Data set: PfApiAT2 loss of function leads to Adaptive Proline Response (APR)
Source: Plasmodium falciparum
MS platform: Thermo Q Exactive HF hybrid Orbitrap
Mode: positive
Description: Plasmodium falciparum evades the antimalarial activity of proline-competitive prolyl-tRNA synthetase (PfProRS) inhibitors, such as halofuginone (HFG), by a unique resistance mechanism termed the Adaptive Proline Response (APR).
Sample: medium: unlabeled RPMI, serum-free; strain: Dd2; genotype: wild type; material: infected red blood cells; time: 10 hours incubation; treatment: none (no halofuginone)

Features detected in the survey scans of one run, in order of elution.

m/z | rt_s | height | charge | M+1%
622.782 | 455 | 5.8e5 | - | -
244.896 | 455 | 9.5e5 | - | -
137.046 | 455 | 8.7e5 | 1 | 7
147.076 | 455 | 7.6e5 | 1 | 9
98.984 | 455 | 4.2e5 | - | -
132.102 | 455 | 4.0e5 | - | -
186.212 | 455 | 3.2e5 | - | -
214.100 | 455 | 2.9e5 | - | -
118.123 | 455 | 9.7e5 | - | -
214.080 | 455 | 3.9e5 | - | -
508.376 | 455 | 3.0e5 | 1 | 33
186.213 | 456 | 4.3e5 | - | -
240.925 | 456 | 3.8e5 | - | -
284.331 | 456 | 1.6e6 | - | -
146.980 | 457 | 1.0e6 | 1 | 5
150.112 | 457 | 7.0e5 | - | -
594.376 | 457 | 4.9e5 | 1 | 35
186.214 | 457 | 4.0e5 | - | -
230.140 | 457 | 3.8e5 | - | -
186.230 | 457 | 3.5e5 | - | -
164.128 | 457 | 3.2e5 | - | -
110.097 | 457 | 1.1e6 | 1 | 8
124.087 | 457 | 7.5e5 | 1 | 9
144.982 | 457 | 2.1e6 | - | -
87.044 | 457 | 8.5e5 | - | -
121.966 | 457 | 2.9e5 | - | -
134.117 | 458 | 4.2e5 | - | -
189.123 | 458 | 1.2e6 | 1 | 10
118.123 | 458 | 2.2e6 | 1 | 8
202.216 | 458 | 1.5e6 | - | -
83.060 | 458 | 7.4e5 | - | -
285.334 | 458 | 4.1e5 | - | -
364.065 | 459 | 3.5e5 | - | -
106.086 | 459 | 3.1e5 | - | -
260.185 | 459 | 4.4e5 | 1 | 14
278.880 | 459 | 2.0e6 | - | -
398.839 | 459 | 7.8e5 | - | -
260.870 | 459 | 3.1e5 | - | -
300.862 | 460 | 7.6e5 | - | -
248.891 | 460 | 6.9e5 | - | -
414.813 | 460 | 5.3e5 | - | -
494.360 | 460 | 3.8e5 | 1 | 29
229.154 | 460 | 3.3e5 | 1 | 9
182.902 | 460 | 3.2e5 | - | -
105.074 | 460 | 5.9e5 | 1 | 10
160.920 | 460 | 3.5e5 | - | -
148.034 | 460 | 3.4e5 | - | -
214.080 | 460 | 3.1e5 | - | -
130.050 | 460 | 1.1e6 | - | -
294.854 | 461 | 1.2e6 | - | -
552.262 | 461 | 7.4e5 | 1 | 25
316.836 | 461 | 7.2e5 | - | -
242.925 | 461 | 7.1e5 | - | -
532.316 | 461 | 5.0e5 | 1 | 25
164.008 | 461 | 4.9e5 | - | -
544.338 | 461 | 3.6e5 | 1 | 28
332.852 | 461 | 3.4e5 | - | -
192.024 | 461 | 3.0e5 | - | -
522.355 | 461 | 1.4e6 | 1 | 25
179.982 | 461 | 1.3e6 | - | -
264.865 | 461 | 1.0e6 | - | -
644.272 | 461 | 5.4e5 | 1 | 27
106.951 | 461 | 4.9e5 | - | -
430.787 | 461 | 3.6e5 | - | -
354.792 | 461 | 3.4e5 | - | -
198.876 | 461 | 1.2e6 | - | -
480.344 | 461 | 6.1e5 | 1 | 34
258.899 | 461 | 1.8e6 | - | -
310.828 | 461 | 7.6e5 | - | -
332.810 | 461 | 7.2e5 | - | -
348.826 | 461 | 5.0e5 | - | -
519.304 | 461 | 4.0e5 | - | -
432.787 | 461 | 3.5e5 | - | -
176.894 | 462 | 1.8e6 | - | -
102.128 | 462 | 1.7e6 | - | -
122.920 | 462 | 3.2e5 | - | -
454.727 | 462 | 2.9e5 | - | -
280.839 | 462 | 1.5e6 | - | -
104.107 | 462 | 1.2e6 | - | -
282.837 | 462 | 3.4e5 | - | -
342.860 | 462 | 3.0e5 | - | -
364.800 | 462 | 1.2e6 | - | -
448.761 | 462 | 5.9e5 | - | -
348.784 | 462 | 5.1e5 | - | -
366.798 | 462 | 3.7e5 | - | -
402.756 | 462 | 3.0e5 | - | -
334.160 | 462 | 2.9e5 | 1 | 20
360.832 | 462 | 2.9e5 | - | -
190.912 | 462 | 2.8e6 | - | -
296.813 | 462 | 2.0e6 | - | -
518.300 | 462 | 1.6e6 | - | -
380.774 | 462 | 1.5e6 | - | -
442.795 | 462 | 1.1e6 | - | -
358.834 | 462 | 1.1e6 | - | -
298.811 | 462 | 6.7e5 | - | -
382.772 | 462 | 6.1e5 | - | -
426.821 | 462 | 4.8e5 | - | -
192.910 | 462 | 4.4e5 | - | -
444.793 | 462 | 4.2e5 | - | -
510.783 | 462 | 3.7e5 | - | -
532.723 | 462 | 3.5e5 | - | -
386.740 | 462 | 3.3e5 | - | -
602.262 | 462 | 2.9e5 | 1 | 24
464.736 | 463 | 5.6e5 | - | -
126.921 | 463 | 3.3e5 | - | -
610.717 | 463 | 3.1e5 | - | -
216.848 | 463 | 2.9e5 | - | -
372.116 | 463 | 4.8e5 | 1 | 17
548.697 | 463 | 3.5e5 | - | -
632.657 | 463 | 2.9e5 | - | -
210.882 | 463 | 3.5e5 | - | -
458.769 | 463 | 1.8e6 | 1 | 7
542.731 | 463 | 1.5e6 | 1 | 8
526.757 | 463 | 9.6e5 | 1 | 9
294.843 | 463 | 5.8e5 | - | -
418.730 | 463 | 3.3e5 | - | -
252.045 | 464 | 2.7e6 | 1 | 10
374.808 | 464 | 8.7e5 | 1 | 7
429.850 | 464 | 8.1e5 | - | -
513.812 | 464 | 6.7e5 | - | -
435.816 | 464 | 5.7e5 | - | -
201.089 | 464 | 5.3e5 | - | -
519.778 | 464 | 3.7e5 | - | -
515.810 | 464 | 3.0e5 | - | -
397.860 | 464 | 9.9e5 | 1 | 7
597.773 | 464 | 6.4e5 | 1 | 11
497.838 | 464 | 5.8e5 | - | -
581.799 | 464 | 4.0e5 | - | -
408.981 | 464 | 3.2e5 | - | -
419.842 | 464 | 3.0e5 | - | -
381.886 | 464 | 4.5e5 | - | -
207.998 | 465 | 3.0e6 | 1 | 6
329.915 | 465 | 2.2e6 | 1 | 6
84.044 | 465 | 1.3e6 | - | -
413.876 | 465 | 8.0e5 | - | -
359.904 | 465 | 6.3e5 | - | -
247.952 | 465 | 5.1e5 | - | -
446.936 | 465 | 5.0e5 | - | -
313.941 | 465 | 4.2e5 | - | -
431.848 | 465 | 3.4e5 | - | -
524.371 | 465 | 3.2e5 | 1 | 36
102.055 | 465 | 1.6e6 | - | -
562.326 | 465 | 1.1e6 | 1 | 32
343.930 | 465 | 3.4e5 | - | -
229.980 | 465 | 3.4e5 | - | -
558.295 | 465 | 4.1e5 | 1 | 36
195.977 | 465 | 1.9e6 | 1 | 5
120.066 | 466 | 9.8e5 | 1 | 5
112.896 | 466 | 3.6e5 | - | -
180.003 | 466 | 3.4e5 | - | -
538.246 | 466 | 3.1e5 | 1 | 38
130.050 | 467 | 1.2e6 | - | -
504.285 | 468 | 1.5e6 | 1 | 25
181.961 | 468 | 1.4e6 | - | -
466.329 | 468 | 6.3e5 | 1 | 28
253.094 | 468 | 5.5e5 | 1 | 13
291.050 | 468 | 3.0e5 | 1 | 15
165.988 | 468 | 5.3e5 | - | -
102.128 | 468 | 2.1e6 | - | -
106.050 | 469 | 8.7e5 | - | -
264.865 | 469 | 5.1e5 | - | -
146.980 | 469 | 3.7e5 | - | -
316.836 | 469 | 3.0e5 | - | -
294.854 | 469 | 5.1e5 | - | -
72.081 | 469 | 3.2e5 | - | -
188.068 | 470 | 7.8e5 | - | -
142.948 | 470 | 1.5e6 | - | -
150.112 | 470 | 1.3e6 | - | -
235.092 | 470 | 6.1e5 | 1 | 9
186.213 | 470 | 3.5e5 | - | -
196.868 | 470 | 3.4e5 | - | -
180.904 | 471 | 2.0e6 | - | -
548.348 | 471 | 1.0e6 | 1 | 36
293.053 | 471 | 3.6e5 | - | -
534.295 | 472 | 1.7e6 | 1 | 29
496.339 | 472 | 1.1e6 | 1 | 24
510.391 | 472 | 9.4e5 | 1 | 27
104.107 | 472 | 6.9e5 | 1 | 8
146.165 | 472 | 5.9e5 | - | -
164.128 | 472 | 5.8e5 | - | -
242.925 | 472 | 5.2e5 | - | -
278.880 | 472 | 3.6e5 | - | -
124.059 | 472 | 3.6e5 | - | -
172.094 | 472 | 3.3e5 | - | -
186.230 | 472 | 3.1e5 | - | -
251.019 | 472 | 3.0e5 | - | -
124.087 | 472 | 6.1e5 | - | -
175.108 | 472 | 2.5e6 | 1 | 8
72.081 | 472 | 6.3e5 | - | -
186.213 | 472 | 3.5e5 | - | -
248.891 | 472 | 3.0e5 | - | -
118.086 | 472 | 4.7e5 | - | -
423.981 | 472 | 3.0e5 | 1 | 13
142.948 | 473 | 2.0e6 | - | -
246.170 | 473 | 1.5e6 | 1 | 14
408.007 | 473 | 8.3e5 | - | -
386.025 | 474 | 1.6e6 | 1 | 11
124.087 | 474 | 6.8e5 | 1 | 9
508.376 | 474 | 6.5e5 | 1 | 33
184.090 | 474 | 3.9e5 | 1 | 10
